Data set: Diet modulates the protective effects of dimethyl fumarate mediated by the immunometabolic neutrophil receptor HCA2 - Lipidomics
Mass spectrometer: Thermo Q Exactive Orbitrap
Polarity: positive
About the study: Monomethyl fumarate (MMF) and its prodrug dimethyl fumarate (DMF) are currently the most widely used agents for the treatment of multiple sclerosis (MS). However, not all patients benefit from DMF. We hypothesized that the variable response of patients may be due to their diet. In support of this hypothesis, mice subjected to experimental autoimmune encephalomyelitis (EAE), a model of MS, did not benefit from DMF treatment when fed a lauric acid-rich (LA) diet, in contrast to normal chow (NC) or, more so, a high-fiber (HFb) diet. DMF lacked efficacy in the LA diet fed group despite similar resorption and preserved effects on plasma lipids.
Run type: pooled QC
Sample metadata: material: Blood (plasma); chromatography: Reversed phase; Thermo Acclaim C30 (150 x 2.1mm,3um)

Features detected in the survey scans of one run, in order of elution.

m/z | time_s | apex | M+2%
620.4310 | 390 | 1.9e5 | -
929.9588 | 390 | 1.3e5 | -
914.9471 | 390 | 1.2e5 | -
592.4715 | 395 | 1.8e5 | -
479.3716 | 397 | 5.8e5 | 5
594.4506 | 397 | 4.9e5 | 8
828.5564 | 397 | 4.3e5 | -
562.4843 | 397 | 1.3e5 | -
712.5352 | 397 | 1.2e5 | -
447.3452 | 398 | 6.8e5 | 4
717.5560 | 399 | 5.0e5 | 10
567.4396 | 399 | 2.6e5 | -
739.5379 | 399 | 1.5e5 | -
620.4929 | 401 | 1.2e5 | -
566.4553 | 404 | 2.7e5 | 6
1215.7705 | 404 | 1.2e5 | -
1261.7666 | 404 | 1.1e5 | 33
469.3294 | 405 | 9.2e5 | 5
878.5711 | 406 | 5.0e5 | 19
832.5135 | 409 | 1.3e5 | -
1247.7556 | 409 | 1.2e5 | 36
729.5263 | 411 | 2.1e5 | -
599.4283 | 411 | 1.7e5 | -
765.5126 | 415 | 4.6e5 | 13
728.5226 | 415 | 4.4e5 | -
469.3645 | 415 | 1.8e5 | -
901.4872 | 415 | 1.6e5 | -
806.8859 | 415 | 1.6e5 | -
833.4990 | 415 | 1.5e5 | -
638.4520 | 415 | 1.2e5 | 26
969.4740 | 415 | 1.2e5 | -
697.5249 | 416 | 3.9e6 | 10
800.5189 | 416 | 7.6e5 | -
772.5482 | 416 | 5.8e5 | -
822.5639 | 416 | 1.7e5 | -
512.4669 | 416 | 1.6e5 | -
794.5297 | 416 | 1.3e5 | -
1535.8762 | 416 | 1.1e5 | -
804.6112 | 418 | 1.1e5 | -
810.5272 | 419 | 3.2e5 | 17
783.5937 | 419 | 2.9e5 | 27
788.5460 | 419 | 2.7e5 | 16
868.5075 | 419 | 1.7e5 | -
777.2001 | 419 | 1.4e5 | -
480.2767 | 419 | 1.4e5 | -
878.5162 | 419 | 1.4e5 | -
946.5024 | 419 | 1.2e5 | -
1231.7393 | 421 | 1.5e6 | 43
1208.7958 | 421 | 1.5e5 | -
791.8757 | 421 | 1.4e5 | -
1213.7510 | 421 | 1.4e5 | -
1372.7926 | 422 | 3.8e6 | 32
1210.8109 | 422 | 3.7e6 | 36
1215.7662 | 422 | 2.5e6 | 33
1394.7744 | 422 | 2.2e6 | 34
1389.8194 | 422 | 1.4e6 | 28
521.3799 | 422 | 6.8e5 | -
1252.8341 | 422 | 3.8e5 | 24
608.4634 | 422 | 3.7e5 | -
719.8725 | 422 | 3.7e5 | -
516.4246 | 422 | 3.4e5 | -
1226.8053 | 422 | 2.9e5 | 38
748.5477 | 422 | 2.8e5 | -
1484.7446 | 422 | 2.7e5 | 36
1251.8365 | 422 | 1.5e5 | -
777.8691 | 422 | 1.5e5 | -
1501.7314 | 422 | 1.4e5 | -
1552.7329 | 422 | 1.3e5 | -
700.4874 | 424 | 2.8e6 | 10
876.5498 | 424 | 1.8e6 | -
1416.7554 | 424 | 6.2e5 | 38
768.4745 | 424 | 5.4e5 | 7
944.5371 | 424 | 3.5e5 | -
599.5023 | 424 | 1.9e5 | -
1354.7847 | 424 | 1.5e5 | -
705.5525 | 426 | 8.0e5 | 12
894.5217 | 426 | 3.7e5 | -
762.5251 | 426 | 2.6e5 | -
727.5350 | 426 | 2.3e5 | -
830.5549 | 426 | 2.1e5 | -
836.4622 | 426 | 1.3e5 | -
826.5338 | 428 | 2.0e6 | -
494.5646 | 428 | 1.4e6 | 7
664.4678 | 428 | 1.9e5 | -
781.4970 | 428 | 1.7e5 | -
808.5162 | 428 | 1.4e5 | -
766.5368 | 428 | 1.3e5 | -
1068.5413 | 428 | 1.2e5 | -
1063.4780 | 428 | 1.1e5 | -
874.5552 | 430 | 2.4e6 | -
726.5029 | 430 | 1.9e6 | 12
791.5271 | 430 | 9.2e5 | 7
798.5627 | 430 | 6.5e5 | -
896.5361 | 430 | 5.1e5 | -
794.4910 | 430 | 3.9e5 | -
859.5137 | 430 | 3.2e5 | -
927.5021 | 430 | 2.6e5 | -
739.5124 | 430 | 2.2e5 | -
995.4885 | 430 | 2.2e5 | -
747.8493 | 430 | 1.8e5 | -
820.5445 | 430 | 1.4e5 | -
719.5683 | 430 | 1.4e5 | -
962.5074 | 430 | 1.3e5 | -
683.5470 | 430 | 1.2e5 | -
647.5028 | 432 | 2.0e5 | -
1191.6972 | 432 | 1.4e5 | -
1452.8182 | 432 | 1.2e5 | -
597.4866 | 433 | 2.8e5 | -
634.4793 | 433 | 2.5e5 | -
1169.7148 | 433 | 1.9e5 | -
1430.8339 | 433 | 1.9e5 | 39
748.5180 | 433 | 1.5e5 | -
863.5527 | 433 | 1.4e5 | -
813.5377 | 433 | 1.3e5 | -
1105.6947 | 435 | 1.4e5 | -
1153.7200 | 435 | 1.3e5 | -
776.5188 | 436 | 3.0e6 | -
801.5964 | 436 | 3.0e5 | -
1243.7475 | 436 | 1.3e5 | -
844.5060 | 437 | 7.2e5 | -
694.5223 | 437 | 3.6e5 | -
733.1740 | 437 | 2.3e5 | -
912.4959 | 437 | 1.8e5 | -
861.4948 | 437 | 1.2e5 | -
829.6781 | 440 | 1.5e5 | -
774.5629 | 442 | 1.5e6 | 15
796.5449 | 442 | 2.2e5 | -
1212.7904 | 442 | 2.1e5 | -
718.4981 | 442 | 2.1e5 | -
1047.2193 | 442 | 2.0e5 | -
590.4797 | 442 | 1.9e5 | -
1069.2327 | 442 | 1.7e5 | -
869.5268 | 442 | 1.6e5 | -
850.5927 | 442 | 1.5e5 | -
634.4442 | 442 | 1.2e5 | -
924.2680 | 443 | 6.9e5 | 73
1056.5139 | 443 | 2.2e5 | -
910.5085 | 443 | 1.9e5 | -
920.5371 | 445 | 1.5e6 | 16
988.5245 | 445 | 3.8e5 | 21
937.5274 | 445 | 2.6e5 | -
830.5020 | 445 | 2.2e5 | -
1124.5004 | 445 | 2.1e5 | -
1142.4725 | 445 | 1.2e5 | -
608.4636 | 447 | 4.6e6 | 8
870.5214 | 447 | 1.4e6 | -
630.4456 | 447 | 8.6e5 | 9
868.5238 | 447 | 3.1e5 | -
818.5081 | 447 | 2.4e5 | -
889.6172 | 447 | 1.9e5 | -
784.5663 | 447 | 1.8e5 | -
703.8237 | 447 | 1.8e5 | -
884.5364 | 447 | 1.5e5 | -
1074.4852 | 447 | 1.4e5 | -
719.5017 | 447 | 1.4e5 | -
760.1990 | 448 | 5.7e5 | 52
677.5580 | 448 | 4.4e5 | -
742.5360 | 448 | 3.5e5 | -
768.4944 | 448 | 3.3e5 | -
938.5068 | 448 | 2.7e5 | -
1024.4666 | 448 | 2.5e5 | -
573.4868 | 448 | 2.3e5 | -
1006.4961 | 448 | 2.0e5 | -
1046.7184 | 448 | 1.9e5 | -
689.4817 | 448 | 1.8e5 | -
749.5549 | 448 | 1.8e5 | -
699.5395 | 448 | 1.5e5 | -
820.5434 | 448 | 1.3e5 | -
1237.7844 | 448 | 1.1e5 | -
820.5059 | 450 | 2.0e6 | 11
623.5021 | 450 | 1.2e6 | 12
727.5735 | 450 | 6.7e5 | 17
429.3715 | 450 | 6.2e5 | -
798.5625 | 450 | 5.6e5 | -
900.5574 | 450 | 4.1e5 | -
1474.8382 | 450 | 4.1e5 | 36
888.4907 | 450 | 3.9e5 | -
905.5162 | 450 | 3.4e5 | -
956.4805 | 450 | 3.4e5 | -
1025.2069 | 450 | 2.9e5 | -
927.4954 | 450 | 2.7e5 | -
445.3661 | 450 | 2.2e5 | -
786.5981 | 450 | 2.1e5 | -
810.4766 | 450 | 2.1e5 | -
839.5533 | 450 | 2.0e5 | -
860.4918 | 450 | 1.9e5 | -
1092.4556 | 450 | 1.4e5 | -
693.4451 | 450 | 1.4e5 | -
1119.5024 | 450 | 1.3e5 | -
839.6014 | 450 | 1.2e5 | -
810.5963 | 450 | 1.2e5 | -
738.6455 | 452 | 4.0e5 | -
1496.8190 | 452 | 2.8e5 | 45
1491.8641 | 452 | 2.2e5 | 61
485.3592 | 452 | 1.5e5 | -
834.5227 | 452 | 1.4e5 | -
866.4910 | 452 | 1.3e5 | -
769.4971 | 455 | 2.0e5 | -
760.6267 | 455 | 1.6e5 | -
789.5869 | 455 | 1.4e5 | -
